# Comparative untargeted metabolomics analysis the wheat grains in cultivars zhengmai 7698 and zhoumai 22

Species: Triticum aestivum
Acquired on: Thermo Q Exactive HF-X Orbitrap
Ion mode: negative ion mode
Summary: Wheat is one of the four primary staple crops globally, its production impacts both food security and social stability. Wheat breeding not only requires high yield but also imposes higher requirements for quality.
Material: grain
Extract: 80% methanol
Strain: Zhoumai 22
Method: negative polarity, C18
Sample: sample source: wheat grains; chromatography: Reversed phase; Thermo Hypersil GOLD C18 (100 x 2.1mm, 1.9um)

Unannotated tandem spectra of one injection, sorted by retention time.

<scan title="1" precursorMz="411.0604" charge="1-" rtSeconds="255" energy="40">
<mz>96.9595 101.0674 219.2286 300.9945 411.0662</mz>
<intensity>36 15 100 24 66</intensity>
</scan>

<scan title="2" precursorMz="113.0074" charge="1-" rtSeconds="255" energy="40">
<mz>50.0095 57.0042 62.3481 82.7583 83.4091</mz>
<intensity>84 81 100 87 75</intensity>
</scan>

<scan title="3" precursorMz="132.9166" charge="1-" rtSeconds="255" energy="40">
<mz>55.5716 76.9591 87.6141</mz>
<intensity>80 88 100</intensity>
</scan>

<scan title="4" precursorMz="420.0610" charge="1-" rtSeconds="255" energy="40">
<mz>96.9590 194.8933 241.0047 301.0075 420.0604</mz>
<intensity>74 12 18 18 100</intensity>
</scan>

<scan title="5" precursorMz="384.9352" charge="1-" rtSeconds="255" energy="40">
<mz>53.9267 71.1018 94.0512 102.8513 112.9858 154.8455 217.1752 300.9898</mz>
<intensity>12 12 10 12 47 13 100 31</intensity>
</scan>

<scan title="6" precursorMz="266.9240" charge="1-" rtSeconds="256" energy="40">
<mz>60.0517 135.0302 150.0427 151.0268 176.9427 182.0481 216.7631</mz>
<intensity>6 100 6 20 6 9 9</intensity>
</scan>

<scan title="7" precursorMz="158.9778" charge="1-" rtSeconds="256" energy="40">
<mz>70.9978 86.9926 92.9945 102.9875 114.9874 130.9826 158.9789</mz>
<intensity>6 11 4 30 9 100 5</intensity>
</scan>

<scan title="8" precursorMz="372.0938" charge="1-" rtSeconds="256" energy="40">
<mz>73.9577 113.0244 122.0251 164.0553 237.2967 245.1290 249.0653 300.9890 372.0943</mz>
<intensity>21 27 65 20 25 23 79 43 100</intensity>
</scan>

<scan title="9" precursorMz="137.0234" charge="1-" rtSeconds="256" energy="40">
<mz>58.6935 62.4080 86.4254 97.6999 103.1534 129.2570</mz>
<intensity>78 100 70 78 78 78</intensity>
</scan>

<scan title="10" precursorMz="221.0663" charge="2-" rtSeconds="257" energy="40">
<mz>62.4458 92.9951 152.9792 153.0183 158.9244 174.9201 176.9355 192.9286 202.9153 213.5716 213.5970 221.0677 300.9718 301.0115</mz>
<intensity>13 8 9 21 12 29 10 63 11 100 17 9 16 14</intensity>
</scan>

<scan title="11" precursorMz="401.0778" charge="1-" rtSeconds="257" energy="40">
<mz>62.4103 69.2121 80.2932 81.3866 96.5959 126.3419 135.0310 178.6100 214.6143 214.6585 221.5822 221.6055 300.9820</mz>
<intensity>42 44 43 35 40 40 56 37 85 42 100 88 69</intensity>
</scan>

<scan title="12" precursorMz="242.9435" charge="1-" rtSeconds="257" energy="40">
<mz>118.9651 146.9602 174.9553 215.7727</mz>
<intensity>14 78 100 24</intensity>
</scan>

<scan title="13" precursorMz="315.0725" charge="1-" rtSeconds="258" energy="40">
<mz>108.0205 109.0296 144.8638 152.0106 153.0201 220.1090 280.7547 300.9883 315.0725</mz>
<intensity>89 34 10 73 37 44 9 16 100</intensity>
</scan>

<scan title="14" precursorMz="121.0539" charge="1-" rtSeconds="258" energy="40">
<mz>57.6510 62.3999 63.5933 79.7884 80.1957 104.0025 116.7641</mz>
<intensity>87 100 78 86 74 75 84</intensity>
</scan>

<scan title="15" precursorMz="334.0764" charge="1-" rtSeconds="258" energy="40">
<mz>53.9673 150.0430 266.0925 300.9819</mz>
<intensity>26 77 100 30</intensity>
</scan>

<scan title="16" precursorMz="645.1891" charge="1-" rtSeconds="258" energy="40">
<mz>85.0283 217.8927 217.9182 300.9936 322.8680 528.9745</mz>
<intensity>19 41 100 50 20 18</intensity>
</scan>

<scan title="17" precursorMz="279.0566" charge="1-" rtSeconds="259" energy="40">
<mz>54.8208 59.0131 62.4087 90.5821 96.2278 115.6613 156.3746 177.4165 216.4738 216.5200 221.5794 221.6017</mz>
<intensity>45 53 50 52 47 57 46 50 52 77 100 97</intensity>
</scan>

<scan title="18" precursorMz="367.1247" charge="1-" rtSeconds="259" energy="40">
<mz>89.0233 167.9977 301.0003 323.9933 367.1274</mz>
<intensity>29 25 100 24 56</intensity>
</scan>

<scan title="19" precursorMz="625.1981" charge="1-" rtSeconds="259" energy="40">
<mz>51.9083 62.3650 102.2227 218.8958 229.8905 463.5873</mz>
<intensity>18 22 17 100 19 21</intensity>
</scan>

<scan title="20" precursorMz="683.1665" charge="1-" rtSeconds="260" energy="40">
<mz>57.0443 63.9128 63.9190 128.0002 397.9585</mz>
<intensity>69 73 82 75 100</intensity>
</scan>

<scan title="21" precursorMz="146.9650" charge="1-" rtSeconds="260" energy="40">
<mz>52.0592 135.9057 137.9159 145.1757</mz>
<intensity>85 100 97 94</intensity>
</scan>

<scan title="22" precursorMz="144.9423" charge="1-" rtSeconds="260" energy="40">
<mz>62.3733 92.3334 115.0849 122.0349</mz>
<intensity>100 63 82 69</intensity>
</scan>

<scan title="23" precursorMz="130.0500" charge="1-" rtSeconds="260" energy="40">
<mz>50.2347 53.8516 62.3994 65.4242 86.9396 101.3588</mz>
<intensity>88 83 100 79 96 94</intensity>
</scan>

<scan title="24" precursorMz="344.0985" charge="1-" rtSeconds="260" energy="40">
<mz>59.0131 164.0351 214.0488 214.0741 298.7206 300.9946</mz>
<intensity>11 11 100 22 8 35</intensity>
</scan>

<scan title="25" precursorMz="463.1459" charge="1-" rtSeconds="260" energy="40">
<mz>64.9943 100.9122 214.0164 214.0740 261.7142 300.9846 405.1069</mz>
<intensity>41 38 100 73 42 87 46</intensity>
</scan>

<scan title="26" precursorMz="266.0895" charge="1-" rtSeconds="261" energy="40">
<mz>108.0199 133.0144 150.0411 176.0589 219.8453 266.0896</mz>
<intensity>10 24 100 11 14 93</intensity>
</scan>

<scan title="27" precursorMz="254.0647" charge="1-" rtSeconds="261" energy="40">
<mz>62.4079 186.0782 214.8776 254.0674</mz>
<intensity>16 15 100 10</intensity>
</scan>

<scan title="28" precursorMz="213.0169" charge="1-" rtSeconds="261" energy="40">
<mz>79.0437 87.0077 88.0094 124.9499 144.9917 145.0505 150.9158 194.9281</mz>
<intensity>38 77 45 48 80 45 100 46</intensity>
</scan>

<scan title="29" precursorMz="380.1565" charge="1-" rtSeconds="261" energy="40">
<mz>146.0838 218.7813 300.9993 325.2845 380.1578</mz>
<intensity>28 100 20 23 36</intensity>
</scan>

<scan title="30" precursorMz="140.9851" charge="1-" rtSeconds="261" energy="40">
<mz>54.5860 56.9252 60.4075 62.3757 106.1517 115.4639 120.1480 121.3528 123.0388</mz>
<intensity>58 58 52 100 54 56 54 58 50</intensity>
</scan>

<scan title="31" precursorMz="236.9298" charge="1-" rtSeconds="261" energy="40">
<mz>88.9919 96.9590 103.9198 104.9961 151.0403</mz>
<intensity>72 70 81 67 100</intensity>
</scan>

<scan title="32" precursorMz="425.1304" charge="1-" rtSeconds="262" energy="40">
<mz>299.0688 300.9799 301.0177 425.1346</mz>
<intensity>33 100 39 86</intensity>
</scan>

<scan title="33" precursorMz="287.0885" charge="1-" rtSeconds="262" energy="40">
<mz>51.0426 157.0766 218.9839 219.0792 241.0853</mz>
<intensity>32 60 36 78 100</intensity>
</scan>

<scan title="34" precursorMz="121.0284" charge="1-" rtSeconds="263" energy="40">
<mz>64.8906 84.9726 101.1284 121.0283</mz>
<intensity>6 6 6 100</intensity>
</scan>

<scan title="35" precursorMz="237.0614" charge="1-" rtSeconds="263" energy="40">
<mz>117.9040 118.9721 132.9906 134.9874 152.9978</mz>
<intensity>68 67 81 69 100</intensity>
</scan>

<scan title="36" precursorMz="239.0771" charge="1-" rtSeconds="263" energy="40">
<mz>78.9587 102.9558 170.8844 192.8858 210.8976</mz>
<intensity>28 100 23 22 67</intensity>
</scan>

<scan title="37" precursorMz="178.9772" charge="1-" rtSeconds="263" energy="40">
<mz>59.0125 71.0126 89.0237 90.9970 92.9953 122.9585 134.9869 150.9533 178.9790</mz>
<intensity>6 5 4 40 5 6 100 16 34</intensity>
</scan>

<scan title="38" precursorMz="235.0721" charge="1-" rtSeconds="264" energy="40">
<mz>86.1081 93.0444 136.0413 138.9294 148.0411 166.9243 171.0088 235.0696</mz>
<intensity>52 60 51 88 98 100 73 71</intensity>
</scan>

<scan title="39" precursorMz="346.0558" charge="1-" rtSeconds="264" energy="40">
<mz>78.9583 96.9686 158.0914 191.9874 215.2634 346.0600</mz>
<intensity>89 42 41 46 38 100</intensity>
</scan>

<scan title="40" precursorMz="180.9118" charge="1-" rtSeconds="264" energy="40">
<mz>59.0125 68.9945 71.0126 86.9858 89.0231 92.9187 92.9925 101.0230 112.9844 136.9088 136.9825 152.9168 163.0618 166.0260</mz>
<intensity>12 6 12 5 13 23 42 14 49 16 100 8 4 7</intensity>
</scan>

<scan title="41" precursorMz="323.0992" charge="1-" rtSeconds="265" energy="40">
<mz>71.0132 78.9584 186.9381 267.9677 300.9937</mz>
<intensity>79 65 78 59 100</intensity>
</scan>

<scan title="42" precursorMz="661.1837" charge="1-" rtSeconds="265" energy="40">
<mz>62.2914 62.3749 69.8640 130.1958 132.2059 217.5541 217.5792 300.9860</mz>
<intensity>19 31 18 20 20 100 48 43</intensity>
</scan>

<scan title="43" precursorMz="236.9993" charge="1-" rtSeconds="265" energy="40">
<mz>54.1415 62.3664 62.3697 74.2758 74.7085 103.9203 119.7696 152.9975 160.6651 174.6005 218.5567 218.5821</mz>
<intensity>23 28 33 26 25 26 24 33 24 27 100 56</intensity>
</scan>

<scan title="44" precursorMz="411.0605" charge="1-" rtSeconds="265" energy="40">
<mz>92.0523 96.9599 398.9264 411.0600</mz>
<intensity>20 69 21 100</intensity>
</scan>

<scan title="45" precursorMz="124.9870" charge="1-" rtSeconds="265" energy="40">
<mz>62.3822 63.2057 113.6401 123.2457</mz>
<intensity>100 67 66 62</intensity>
</scan>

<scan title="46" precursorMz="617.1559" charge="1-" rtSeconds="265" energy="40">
<mz>300.9784 301.0109 374.9719 527.7758</mz>
<intensity>100 49 53 48</intensity>
</scan>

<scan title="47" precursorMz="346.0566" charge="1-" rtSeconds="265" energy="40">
<mz>78.9586 215.2501 237.1229 301.0075 346.0596</mz>
<intensity>100 44 35 44 96</intensity>
</scan>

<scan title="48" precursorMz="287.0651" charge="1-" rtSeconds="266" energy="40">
<mz>137.9927 157.0778 190.9905 218.9837 219.0794 241.0862 287.0651</mz>
<intensity>27 80 26 58 52 100 33</intensity>
</scan>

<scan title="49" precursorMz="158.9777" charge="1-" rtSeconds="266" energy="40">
<mz>70.9976 86.9927 102.9875 114.9875 130.9826 158.9796</mz>
<intensity>6 12 31 10 100 5</intensity>
</scan>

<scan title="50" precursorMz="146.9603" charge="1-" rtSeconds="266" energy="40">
<mz>51.8422 57.4452 58.8309 62.4078 108.9254 111.7486 118.9664</mz>
<intensity>66 57 56 100 67 70 70</intensity>
</scan>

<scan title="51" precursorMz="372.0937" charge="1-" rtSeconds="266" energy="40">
<mz>99.0021 113.0237 122.0248 249.0620 300.9734 372.0950</mz>
<intensity>23 21 87 100 56 100</intensity>
</scan>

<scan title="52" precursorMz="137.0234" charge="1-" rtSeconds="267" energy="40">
<mz>55.6713 55.9693 62.4062 62.4095 65.3338 70.4481 80.9985 85.3546 104.5905</mz>
<intensity>44 44 66 100 48 55 53 54 49</intensity>
</scan>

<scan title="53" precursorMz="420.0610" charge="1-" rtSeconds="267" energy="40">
<mz>74.0279 80.0743 96.9598 121.0536 198.8766 218.8707 218.8964 241.0062 300.9975 420.0640</mz>
<intensity>19 21 87 19 20 67 53 20 29 100</intensity>
</scan>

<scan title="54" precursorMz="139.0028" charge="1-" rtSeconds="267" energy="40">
<mz>54.2713 62.3980 78.9681 96.5662 124.9245 129.3405 135.3659</mz>
<intensity>73 100 92 82 98 81 81</intensity>
</scan>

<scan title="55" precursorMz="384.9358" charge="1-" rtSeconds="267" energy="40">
<mz>53.9201 112.9855 136.9099 216.0429 216.0677 300.9883</mz>
<intensity>12 50 14 27 100 26</intensity>
</scan>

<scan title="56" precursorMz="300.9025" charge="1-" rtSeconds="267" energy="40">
<mz>81.0346 123.0078 136.9328 138.0312 139.0405 164.9286 215.8389</mz>
<intensity>18 100 42 87 42 54 17</intensity>
</scan>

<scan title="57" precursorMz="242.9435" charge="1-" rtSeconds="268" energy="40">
<mz>118.9652 146.9603 174.9554 215.7762</mz>
<intensity>15 69 100 17</intensity>
</scan>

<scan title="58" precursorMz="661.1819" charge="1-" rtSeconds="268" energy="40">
<mz>159.1273 202.1030 217.2167 217.2427 242.9282 300.9868 313.7431 318.2287 525.1231 534.1301 568.7229</mz>
<intensity>16 16 100 22 15 34 21 15 19 16 17</intensity>
</scan>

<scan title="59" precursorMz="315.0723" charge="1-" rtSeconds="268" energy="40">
<mz>108.0204 109.0297 152.0106 153.0200 158.0365 200.7916 265.0749 300.9926 315.0723</mz>
<intensity>51 16 46 24 5 6 6 34 100</intensity>
</scan>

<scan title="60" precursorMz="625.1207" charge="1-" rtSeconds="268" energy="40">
<mz>62.9789 137.0748 183.0700 215.9825 229.9698 300.9901</mz>
<intensity>9 9 10 100 12 30</intensity>
</scan>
